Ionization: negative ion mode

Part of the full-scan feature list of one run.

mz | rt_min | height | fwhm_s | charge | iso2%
101.934 | 16.80 | 4.6e1 | 83 | - | -
117.925 | 16.95 | 5.4e1 | 38 | - | -
925.231 | 17.09 | 3.4e1 | 6 | - | -
113.928 | 17.11 | 4.2e1 | 103 | - | -
116.189 | 17.11 | 2.5e1 | 14 | - | -
293.185 | 17.12 | 4.0e1 | 9 | 1 | -
293.181 | 17.29 | 4.8e1 | 6 | - | -
293.184 | 17.38 | 4.6e1 | 15 | - | -
182.990 | 17.50 | 7.8e1 | 94 | - | -
293.181 | 17.60 | 4.3e1 | 10 | - | -
144.923 | 17.67 | 3.1e1 | 12 | - | -
724.883 | 17.67 | 2.9e1 | 7 | - | -
384.945 | 17.68 | 5.0e1 | 8 | 1 | -
588.900 | 17.68 | 4.1e1 | 9 | - | -
792.876 | 17.68 | 2.7e1 | 3 | - | -
157.012 | 17.68 | 2.6e1 | 8 | - | -
248.965 | 17.70 | 9.8e1 | 8 | - | -
520.918 | 17.70 | 4.7e1 | 8 | - | -
656.891 | 17.70 | 3.1e1 | 7 | - | -
452.930 | 17.72 | 6.3e1 | 6 | - | -
180.977 | 17.72 | 3.7e1 | 6 | - | -
160.913 | 17.72 | 3.1e1 | 7 | - | -
129.978 | 17.72 | 2.4e1 | 8 | - | -
112.986 | 17.74 | 2.4e2 | 82 | 1 | -
316.949 | 17.74 | 7.2e1 | 10 | - | -
158.913 | 17.74 | 2.6e1 | 7 | - | -
672.862 | 17.74 | 2.5e1 | 10 | - | -
457.792 | 17.82 | 1.1e2 | 3 | - | -
486.796 | 17.82 | 8.0e1 | 3 | - | -
420.795 | 17.84 | 7.4e1 | 5 | - | -
316.875 | 17.84 | 3.1e1 | 6 | - | -
303.867 | 17.85 | 4.1e1 | 7 | - | -
103.922 | 17.89 | 5.8e1 | 13 | - | -
644.646 | 17.91 | 4.5e1 | 7 | - | -
420.787 | 17.92 | 9.1e1 | 7 | - | -
615.707 | 17.92 | 8.5e1 | 6 | - | -
455.787 | 17.92 | 5.7e1 | 7 | - | -
391.795 | 17.92 | 5.6e1 | 6 | 1 | -
681.621 | 17.92 | 3.2e1 | 5 | - | -
721.563 | 17.92 | 2.5e1 | 8 | - | -
146.939 | 17.94 | 1.6e2 | 12 | - | -
307.856 | 17.94 | 1.5e2 | 13 | - | -
469.784 | 17.94 | 1.3e2 | 9 | 1 | -
102.950 | 17.94 | 1.1e2 | 15 | - | -
453.789 | 17.94 | 8.2e1 | 9 | - | -
217.861 | 17.94 | 8.1e1 | 7 | - | -
537.726 | 17.94 | 5.0e1 | 14 | - | -
804.567 | 17.94 | 3.8e1 | 14 | - | -
576.677 | 17.94 | 3.4e1 | 10 | - | -
691.634 | 17.94 | 3.0e1 | 5 | - | -
174.875 | 17.94 | 2.6e1 | 8 | - | -
352.857 | 17.96 | 2.7e2 | 10 | - | -
190.930 | 17.96 | 1.5e2 | 11 | - | -
570.715 | 17.96 | 1.2e2 | 10 | - | -
336.863 | 17.96 | 7.3e1 | 8 | - | -
687.637 | 17.96 | 6.2e1 | 11 | - | -
716.629 | 17.96 | 5.4e1 | 5 | - | -
500.785 | 17.96 | 4.4e1 | 4 | - | -
350.861 | 17.96 | 3.6e1 | 13 | - | -
305.861 | 17.96 | 3.6e1 | 6 | - | -
527.695 | 17.96 | 3.4e1 | 7 | - | -
729.577 | 17.96 | 3.0e1 | 5 | - | -
508.718 | 17.96 | 2.8e1 | 9 | - | -
307.861 | 17.97 | 1.6e2 | 13 | 1 | -
541.714 | 17.97 | 8.6e1 | 11 | - | -
572.703 | 17.97 | 7.9e1 | 9 | - | -
263.868 | 17.97 | 5.0e1 | 11 | - | -
496.716 | 17.97 | 4.8e1 | 8 | - | -
173.874 | 17.97 | 3.5e1 | 11 | - | -
457.785 | 17.97 | 3.4e1 | 9 | - | -
790.562 | 17.97 | 2.8e1 | 8 | - | -
567.651 | 18.01 | 4.7e1 | 11 | - | -
669.579 | 18.01 | 3.4e1 | 8 | - | -
667.588 | 18.01 | 2.7e1 | 6 | - | -
146.897 | 18.02 | 4.8e1 | 12 | - | -
708.558 | 18.02 | 3.8e1 | 8 | - | -
715.560 | 18.02 | 3.3e1 | 7 | - | -
535.676 | 18.02 | 3.3e1 | 6 | - | -
190.886 | 18.02 | 3.2e1 | 17 | - | -
338.860 | 18.02 | 3.1e1 | 12 | - | -
333.769 | 18.02 | 2.5e1 | 8 | - | -
418.749 | 18.04 | 5.8e1 | 14 | - | -
218.830 | 18.04 | 3.4e1 | 9 | - | -
216.833 | 18.04 | 3.3e1 | 12 | - | -
419.755 | 18.04 | 2.9e1 | 7 | - | -
566.653 | 18.06 | 5.6e1 | 15 | - | -
359.719 | 18.06 | 4.9e1 | 17 | - | -
671.567 | 18.06 | 3.4e1 | 8 | - | -
562.642 | 18.06 | 3.2e1 | 8 | - | -
494.692 | 18.06 | 3.2e1 | 8 | - | -
591.587 | 18.06 | 2.9e1 | 7 | - | -
305.794 | 18.08 | 6.6e1 | 33 | - | -
710.549 | 18.08 | 4.2e1 | 6 | - | -
451.699 | 18.08 | 4.2e1 | 7 | - | -
235.930 | 18.08 | 3.5e1 | 15 | - | -
144.899 | 18.08 | 3.5e1 | 16 | - | -
405.709 | 18.08 | 2.8e1 | 6 | - | -
446.691 | 18.08 | 2.7e1 | 8 | - | -
365.723 | 18.08 | 2.5e1 | 8 | - | -
360.723 | 18.09 | 4.2e1 | 8 | - | -
140.902 | 18.09 | 3.2e1 | 18 | - | -
215.828 | 18.09 | 2.6e1 | 8 | - | -
160.894 | 18.11 | 1.1e2 | 72 | - | -
164.897 | 18.11 | 6.7e1 | 19 | - | -
307.794 | 18.11 | 5.5e1 | 13 | - | -
568.660 | 18.11 | 4.8e1 | 9 | - | -
190.890 | 18.11 | 4.1e1 | 16 | - | -
521.641 | 18.11 | 4.1e1 | 8 | - | -
447.701 | 18.11 | 4.0e1 | 10 | - | -
563.633 | 18.11 | 3.0e1 | 6 | - | -
310.786 | 18.11 | 2.9e1 | 9 | - | -
304.792 | 18.13 | 8.1e1 | 35 | - | -
519.618 | 18.13 | 3.5e1 | 10 | - | -
357.723 | 18.13 | 2.6e1 | 11 | - | -
300.790 | 18.14 | 3.8e1 | 22 | - | -
143.902 | 18.14 | 3.0e1 | 10 | - | -
302.789 | 18.16 | 7.2e1 | 35 | - | -
306.788 | 18.16 | 7.1e1 | 27 | - | -
450.701 | 18.16 | 5.1e1 | 9 | - | -
453.704 | 18.16 | 3.4e1 | 16 | - | -
554.624 | 18.16 | 2.5e1 | 7 | - | -
357.719 | 18.18 | 3.2e1 | 10 | - | -
363.715 | 18.18 | 3.2e1 | 10 | - | -
451.690 | 18.18 | 3.1e1 | 4 | - | -
305.789 | 18.19 | 7.2e1 | 9 | - | -
299.789 | 18.19 | 3.2e1 | 9 | - | -
420.737 | 18.19 | 3.1e1 | 9 | - | -
308.788 | 18.21 | 5.4e1 | 14 | - | -
448.690 | 18.21 | 3.2e1 | 9 | - | -
362.729 | 18.21 | 3.0e1 | 13 | - | -
299.795 | 18.23 | 2.9e1 | 6 | - | -
404.721 | 18.23 | 2.7e1 | 7 | - | -
248.941 | 18.25 | 4.4e1 | 11 | - | -
301.801 | 18.26 | 3.3e1 | 13 | - | -
248.945 | 18.30 | 4.6e1 | 9 | - | -
358.724 | 18.33 | 2.5e1 | 12 | - | -
357.724 | 18.35 | 2.5e1 | 6 | - | -
453.697 | 18.36 | 2.5e1 | 6 | - | -
306.792 | 18.40 | 5.2e1 | 9 | - | -
360.722 | 18.40 | 2.6e1 | 17 | - | -
300.795 | 18.48 | 2.5e1 | 7 | - | -
308.788 | 18.52 | 4.1e1 | 41 | - | -
301.791 | 18.52 | 3.1e1 | 9 | - | -
305.786 | 18.55 | 4.2e1 | 8 | - | -
306.788 | 18.62 | 4.2e1 | 25 | - | -
305.791 | 18.67 | 4.5e1 | 9 | - | -
146.901 | 18.72 | 2.7e1 | 13 | - | -
307.786 | 18.81 | 2.9e1 | 9 | - | -
250.944 | 18.89 | 4.7e1 | 6 | - | -
305.788 | 18.91 | 3.9e1 | 13 | - | -
246.939 | 18.96 | 4.9e1 | 67 | - | -
307.798 | 18.96 | 2.8e1 | 10 | - | -
246.943 | 19.06 | 3.8e1 | 10 | - | -
250.947 | 19.10 | 4.4e1 | 36 | - | -
250.948 | 19.28 | 4.7e1 | 8 | - | -
306.789 | 19.28 | 3.7e1 | 17 | - | -
302.792 | 19.37 | 3.4e1 | 12 | - | -
304.791 | 19.38 | 4.0e1 | 5 | - | -
305.792 | 19.40 | 2.6e1 | 7 | - | -
